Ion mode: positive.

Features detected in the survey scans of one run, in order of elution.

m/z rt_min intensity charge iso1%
641.134 14.33 2.3e1 - -
508.490 14.33 9.1e0 - -
969.578 14.34 1.9e1 - -
502.229 14.34 1.8e1 - -
987.540 14.34 1.8e1 - -
377.343 14.34 1.3e1 - -
182.973 14.35 3.6e1 - -
270.607 14.35 3.3e1 - -
968.585 14.35 1.9e1 - -
578.205 14.36 2.4e1 - -
685.135 14.36 2.3e1 - -
536.203 14.36 1.5e1 - -
582.244 14.36 1.5e1 - -
580.597 14.36 1.2e1 - -
117.971 14.36 9.1e0 - -
640.126 14.37 1.1e1 - -
314.288 14.38 5.8e1 - -
542.220 14.38 3.5e1 - -
1021.481 14.38 2.0e1 - -
239.243 14.38 1.4e1 - -
702.548 14.38 1.2e1 - -
292.616 14.38 1.1e1 - -
578.575 14.38 1.1e1 - -
965.543 14.39 3.5e1 - -
507.280 14.40 5.8e1 1 35
443.344 14.40 1.9e1 - -
513.242 14.40 1.4e1 - -
290.622 14.41 3.1e1 - -
422.388 14.41 2.9e1 - -
223.998 14.41 2.7e1 - -
538.205 14.41 1.6e1 - -
113.967 14.41 1.1e1 - -
449.277 14.42 5.7e1 - -
417.247 14.42 1.7e1 - -
970.577 14.42 1.5e1 - -
526.437 14.42 1.5e1 - -
544.223 14.42 1.4e1 - -
536.522 14.42 1.3e1 - -
711.215 14.42 1.2e1 - -
967.559 14.43 4.4e1 - -
965.561 14.43 3.3e1 - -
580.223 14.43 2.6e1 - -
537.204 14.43 2.5e1 - -
566.562 14.43 9.1e0 - -
513.257 14.43 1.2e1 - -
544.200 14.43 1.1e1 - -
182.970 14.44 4.6e1 - -
300.988 14.44 1.3e1 - -
110.020 14.44 1.2e1 - -
102.130 14.44 1.1e1 - -
115.967 14.45 1.9e1 - -
512.245 14.46 2.6e1 - -
450.280 14.46 2.6e1 - -
552.545 14.46 1.1e1 - -
469.303 14.46 9.5e0 - -
542.204 14.47 3.7e1 - -
186.986 14.47 2.8e1 - -
271.609 14.47 1.2e1 - -
508.502 14.47 1.0e1 - -
186.992 14.48 2.4e1 - -
632.605 14.48 9.2e0 - -
141.965 14.49 2.3e1 - -
144.981 14.49 1.1e1 - -
290.616 14.49 3.6e1 - -
620.641 14.49 1.0e1 - -
545.200 14.49 1.0e1 - -
312.264 14.50 3.4e1 - -
271.100 14.51 4.2e1 - -
304.984 14.51 2.2e1 - -
494.490 14.51 1.1e1 - -
113.018 14.52 2.9e1 - -
534.505 14.52 1.3e1 - -
512.241 14.54 2.1e1 - -
606.613 14.54 1.3e1 - -
485.300 14.55 5.1e1 - -
337.287 14.55 2.0e1 - -
987.533 14.55 1.7e1 - -
508.495 14.55 1.6e1 - -
715.219 14.55 9.1e0 - -
1021.471 14.56 2.3e1 - -
537.198 14.56 2.2e1 - -
484.291 14.56 1.7e1 - -
101.510 14.56 1.3e1 - -
312.273 14.57 4.2e1 - -
284.923 14.57 2.3e1 - -
142.993 14.57 1.9e1 - -
536.543 14.57 1.3e1 - -
538.525 14.57 1.2e1 - -
502.233 14.57 1.2e1 - -
686.163 14.57 9.7e0 - -
1024.469 14.58 1.3e1 - -
291.621 14.59 2.2e1 - -
688.150 14.59 1.1e1 - -
485.296 14.60 5.8e1 - -
967.570 14.60 3.5e1 - -
543.213 14.60 3.4e1 - -
618.608 14.60 1.2e1 - -
512.246 14.60 1.7e1 - -
100.012 14.60 1.4e1 - -
321.201 14.60 1.3e1 - -
513.240 14.60 1.3e1 - -
562.554 14.60 1.3e1 - -
165.998 14.60 1.2e1 - -
141.000 14.61 3.8e1 - -
182.972 14.61 3.5e1 - -
639.125 14.61 3.0e1 - -
989.544 14.62 1.7e1 - -
144.988 14.62 1.5e1 - -
584.506 14.63 2.2e1 - -
578.202 14.63 2.2e1 - -
494.487 14.63 1.4e1 - -
564.558 14.63 1.3e1 - -
291.119 14.63 9.1e0 - -
257.272 14.64 3.6e1 - -
738.391 14.65 3.9e1 - -
367.631 14.65 2.7e1 - -
660.293 14.65 2.2e1 - -
781.309 14.65 1.6e1 - -
732.428 14.65 1.0e1 - -
101.011 14.65 1.0e1 - -
388.147 14.65 2.4e1 - -
145.958 14.65 2.3e1 - -
1023.481 14.65 2.1e1 - -
502.223 14.65 1.7e1 - -
669.359 14.65 1.0e1 - -
731.446 14.66 3.7e1 - -
636.309 14.66 3.4e1 - -
368.648 14.66 1.4e1 - -
590.601 14.66 1.1e1 - -
1025.519 14.66 1.1e1 - -
506.272 14.67 3.3e1 - -
724.382 14.67 2.1e1 - -
554.570 14.67 1.4e1 - -
243.893 14.69 4.8e1 - -
312.268 14.69 2.3e1 - -
564.538 14.69 1.8e1 - -
510.516 14.69 1.8e1 - -
584.484 14.69 1.7e1 - -
566.568 14.69 1.7e1 - -
969.593 14.69 1.5e1 - -
616.594 14.69 1.0e1 - -
270.610 14.70 1.8e1 - -
383.192 14.70 9.1e0 - -
144.993 14.71 1.6e1 - -
337.282 14.71 2.3e1 - -
537.203 14.71 1.4e1 - -
536.191 14.71 1.4e1 - -
731.451 14.72 2.7e1 - -
313.907 14.73 1.3e1 - -
600.556 14.73 9.1e0 - -
554.562 14.74 1.7e1 - -
241.897 14.74 1.1e1 - -
141.990 14.75 3.9e1 - -
684.173 14.75 1.2e1 - -
114.020 14.75 1.2e1 - -
223.993 14.76 2.6e1 - -
466.453 14.76 1.3e1 - -
383.202 14.76 9.1e0 - -
141.003 14.76 4.1e1 - -
554.577 14.76 1.9e1 - -
622.628 14.76 1.4e1 - -
468.289 14.76 1.3e1 - -
138.979 14.76 1.1e1 - -
596.623 14.77 1.2e1 - -
512.243 14.77 1.0e1 - -
354.350 14.78 4.0e1 - -
142.994 14.78 2.3e1 - -
165.994 14.78 1.3e1 - -
532.495 14.79 1.4e1 - -
304.988 14.79 1.1e1 - -
542.203 14.80 2.0e1 - -
642.145 14.80 9.1e0 - -
550.534 14.81 1.9e1 - -
142.999 14.81 1.5e1 - -
494.489 14.81 1.4e1 - -
352.182 14.81 1.3e1 - -
146.990 14.81 1.0e1 - -
314.290 14.82 4.3e1 - -
687.141 14.82 2.4e1 - -
582.600 14.82 1.5e1 - -
512.530 14.82 1.3e1 - -
485.302 14.83 4.8e1 - -
223.997 14.83 3.2e1 - -
483.281 14.83 1.8e1 - -
114.017 14.83 1.2e1 - -
115.968 14.84 2.3e1 - -
620.624 14.84 1.7e1 - -
110.025 14.84 1.2e1 - -
141.000 14.85 5.7e1 - -
337.285 14.85 1.9e1 - -
452.442 14.85 1.6e1 - -
518.482 14.86 1.5e1 - -
715.192 14.86 1.1e1 - -
478.455 14.86 1.0e1 - -
182.972 14.87 4.7e1 - -
524.524 14.87 2.5e1 - -
543.206 14.87 2.3e1 - -
634.633 14.87 2.0e1 - -
619.606 14.87 1.5e1 - -
291.622 14.87 1.3e1 - -
